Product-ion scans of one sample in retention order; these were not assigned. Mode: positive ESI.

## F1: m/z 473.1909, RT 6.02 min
95.085 8
107.083 7
109.101 5
123.113 5
149.131 6
154.943 10
155.009 7
210.964 7
228.973 6
263.233 6
306.274 19
337.204 7
337.270 100
455.182 11
473.192 30

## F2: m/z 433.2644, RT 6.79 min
112.999 36
169.023 100
170.030 4
317.176 13
335.184 11

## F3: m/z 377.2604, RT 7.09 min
80.063 5
81.070 9
95.086 9
119.085 5
131.001 28
132.005 5
147.112 5
149.009 27
161.131 5
167.020 10
197.116 5
223.048 7
263.231 5
287.231 5
319.187 35
320.194 23
321.199 7
337.201 100
338.204 42
339.201 6
341.190 8
355.210 11
356.213 5
377.264 55

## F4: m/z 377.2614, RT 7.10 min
81.070 5
93.070 5
95.086 10
98.974 6
107.084 4
109.099 4
112.990 8
119.083 6
131.000 42
131.085 4
132.003 5
133.098 4
135.118 4
145.101 4
147.114 5
149.010 31
157.100 5
167.019 11
171.116 4
175.144 4
185.130 4
189.165 5
197.119 8
206.124 4
269.219 5
287.235 5
319.191 37
320.197 19
321.198 5
337.201 100
338.203 61
339.208 8
341.193 6
355.215 10
356.215 4
377.262 75

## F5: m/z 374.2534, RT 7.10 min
81.069 5
95.083 5
109.099 4
112.026 4
119.085 4
131.000 34
149.010 32
167.021 8
197.116 11
223.048 4
263.232 6
319.191 39
320.194 8
337.201 100
338.204 19
339.209 4
355.210 13
356.212 3

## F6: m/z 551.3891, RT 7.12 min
81.069 4
95.087 6
121.098 4
123.116 7
131.000 17
133.100 4
149.009 22
161.129 3
167.019 10
184.070 16
197.118 50
206.122 26
223.047 5
243.139 15
263.231 10
319.192 36
320.194 9
337.200 89
337.269 8
338.204 21
355.209 11
374.251 100
374.753 46
375.255 12
376.249 4
393.226 13

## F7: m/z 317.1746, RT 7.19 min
110.974 9
128.986 7
279.125 4
317.176 100

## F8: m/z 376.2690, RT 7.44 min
83.084 4
112.027 10
121.101 4
130.999 23
135.118 4
149.010 12
149.132 5
167.017 7
207.127 4
223.044 14
244.147 8
247.240 3
265.250 6
321.207 36
322.211 9
339.217 100
339.286 3
340.218 21
341.226 3
357.227 22
358.228 7

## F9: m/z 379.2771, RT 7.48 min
337.200 5
343.191 23
344.193 7
361.208 7
379.277 100

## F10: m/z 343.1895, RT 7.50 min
71.952 3
128.983 3
150.998 4
171.028 5
183.066 3
193.052 4
229.066 6
263.093 4
319.186 3
321.223 5
337.201 15
338.210 3
343.190 100

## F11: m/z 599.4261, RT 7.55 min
319.190 38
320.194 8
337.201 100
338.205 23
339.204 3
355.211 12

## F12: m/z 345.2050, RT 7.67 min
123.011 5
128.986 5
137.005 5
171.009 5
247.094 5
345.206 100

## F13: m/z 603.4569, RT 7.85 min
321.205 34
322.208 4
339.216 100
340.219 20
357.227 26
358.228 5

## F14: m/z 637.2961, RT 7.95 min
147.115 12
239.038 4
337.020 39
338.023 6
393.081 50
394.084 8
413.045 3
449.136 3
469.112 11
525.173 39
526.179 11
581.237 100
582.238 42
583.238 6
637.298 41

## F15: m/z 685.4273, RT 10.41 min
184.884 1
496.264 1
497.262 1
665.457 1
685.425 100

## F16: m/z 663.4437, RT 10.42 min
383.136 5
439.199 22
440.197 9
495.258 100
496.260 33
497.272 6
551.321 72
552.325 27
553.324 6
607.384 53
608.387 18
609.390 3
663.442 27

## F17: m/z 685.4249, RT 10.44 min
496.266 1
497.263 1
553.329 1
609.387 1
665.449 1
685.425 100

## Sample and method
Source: Homo sapiens
Instrument: impact
Sample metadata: clinical group: inflammatory bowel disease; material: intestinal biopsy
Repository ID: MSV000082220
